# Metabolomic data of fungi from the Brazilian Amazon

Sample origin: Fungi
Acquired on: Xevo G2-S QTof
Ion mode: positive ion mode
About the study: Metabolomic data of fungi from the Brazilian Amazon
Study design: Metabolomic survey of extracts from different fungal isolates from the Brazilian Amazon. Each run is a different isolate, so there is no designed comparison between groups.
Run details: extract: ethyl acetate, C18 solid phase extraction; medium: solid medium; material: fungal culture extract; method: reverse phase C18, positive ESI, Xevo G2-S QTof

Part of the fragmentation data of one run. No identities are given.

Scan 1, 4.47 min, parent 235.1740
Mz 102.0150 Int 100 / Mz 102.0363 Int 37 / Mz 105.0732 Int 82 / Mz 110.0235 Int 43 / Mz 111.0244 Int 37
Mz 117.0735 Int 35 / Mz 119.0887 Int 47 / Mz 120.0267 Int 54 / Mz 125.9892 Int 35 / Mz 128.9547 Int 40
Mz 130.0100 Int 51 / Mz 133.1048 Int 32 / Mz 141.9627 Int 30 / Mz 143.0426 Int 33

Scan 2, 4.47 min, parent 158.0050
Mz 105.0737 Int 5 / Mz 106.9938 Int 100 / Mz 113.9653 Int 4 / Mz 114.9725 Int 5 / Mz 116.9779 Int 9
Mz 116.9850 Int 6 / Mz 117.9382 Int 10 / Mz 119.0869 Int 9 / Mz 125.0037 Int 11 / Mz 131.0866 Int 8
Mz 135.9483 Int 5 / Mz 137.0385 Int 5 / Mz 158.0043 Int 20

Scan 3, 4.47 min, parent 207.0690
Mz 105.0691 Int 7 / Mz 106.9928 Int 9 / Mz 121.0663 Int 61 / Mz 123.0805 Int 8 / Mz 133.0658 Int 18
Mz 147.0451 Int 34 / Mz 148.0518 Int 7 / Mz 151.0767 Int 100 / Mz 161.0624 Int 11 / Mz 164.0478 Int 43
Mz 165.0928 Int 7 / Mz 179.0723 Int 46 / Mz 192.0452 Int 31 / Mz 207.0669 Int 90

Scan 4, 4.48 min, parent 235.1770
Mz 102.0152 Int 100 / Mz 102.0360 Int 44 / Mz 105.0738 Int 61 / Mz 110.0228 Int 67 / Mz 111.0222 Int 56
Mz 115.0573 Int 83 / Mz 118.0679 Int 38 / Mz 119.0900 Int 46 / Mz 120.0269 Int 59 / Mz 128.9534 Int 34
Mz 130.0101 Int 39 / Mz 130.9669 Int 26 / Mz 141.9628 Int 37 / Mz 143.0425 Int 28

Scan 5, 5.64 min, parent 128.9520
Mz 102.0440 Int 15 / Mz 104.0614 Int 15 / Mz 105.0707 Int 39 / Mz 113.9729 Int 16 / Mz 114.9612 Int 17
Mz 115.0545 Int 100 / Mz 115.9614 Int 40 / Mz 115.9685 Int 16 / Mz 116.0602 Int 36 / Mz 117.0653 Int 21
Mz 118.9640 Int 20 / Mz 120.0235 Int 20 / Mz 126.9601 Int 19 / Mz 127.0518 Int 16

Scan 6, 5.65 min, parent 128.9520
Mz 102.0134 Int 22 / Mz 102.0184 Int 35 / Mz 105.0722 Int 56 / Mz 111.0205 Int 14 / Mz 111.9864 Int 16
Mz 112.9545 Int 13 / Mz 113.9655 Int 100 / Mz 114.9737 Int 17 / Mz 115.9629 Int 16 / Mz 115.9681 Int 16
Mz 116.0633 Int 14 / Mz 120.0247 Int 53 / Mz 127.0572 Int 14 / Mz 128.9529 Int 25

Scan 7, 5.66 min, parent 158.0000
Mz 102.0156 Int 20 / Mz 105.0716 Int 95 / Mz 106.9948 Int 48 / Mz 117.0739 Int 23 / Mz 119.0875 Int 51
Mz 120.0284 Int 27 / Mz 128.0654 Int 18 / Mz 129.0711 Int 50 / Mz 130.0800 Int 26 / Mz 131.0892 Int 63
Mz 141.0730 Int 47 / Mz 142.0802 Int 100 / Mz 143.0824 Int 17 / Mz 144.0978 Int 33

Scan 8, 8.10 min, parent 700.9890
Mz 102.0315 Int 5 / Mz 110.0176 Int 8 / Mz 111.0176 Int 16 / Mz 112.0163 Int 6 / Mz 116.0502 Int 86
Mz 255.9334 Int 9 / Mz 257.9315 Int 40 / Mz 402.9466 Int 15 / Mz 403.9470 Int 5 / Mz 404.9453 Int 100
Mz 405.9485 Int 16 / Mz 406.9402 Int 15 / Mz 698.9899 Int 5 / Mz 700.9901 Int 6

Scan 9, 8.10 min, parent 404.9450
Mz 116.0518 Int 19 / Mz 117.0550 Int 1 / Mz 118.0434 Int 1 / Mz 118.0490 Int 2 / Mz 216.1488 Int 1
Mz 257.9347 Int 4 / Mz 365.1324 Int 1 / Mz 365.6531 Int 1 / Mz 386.0625 Int 1 / Mz 389.2746 Int 1
Mz 391.2265 Int 1 / Mz 404.9498 Int 100

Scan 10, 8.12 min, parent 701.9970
Mz 116.0523 Int 16 / Mz 402.9538 Int 12 / Mz 403.9555 Int 7 / Mz 404.9526 Int 100 / Mz 405.9545 Int 28
Mz 406.9491 Int 32 / Mz 702.0038 Int 77
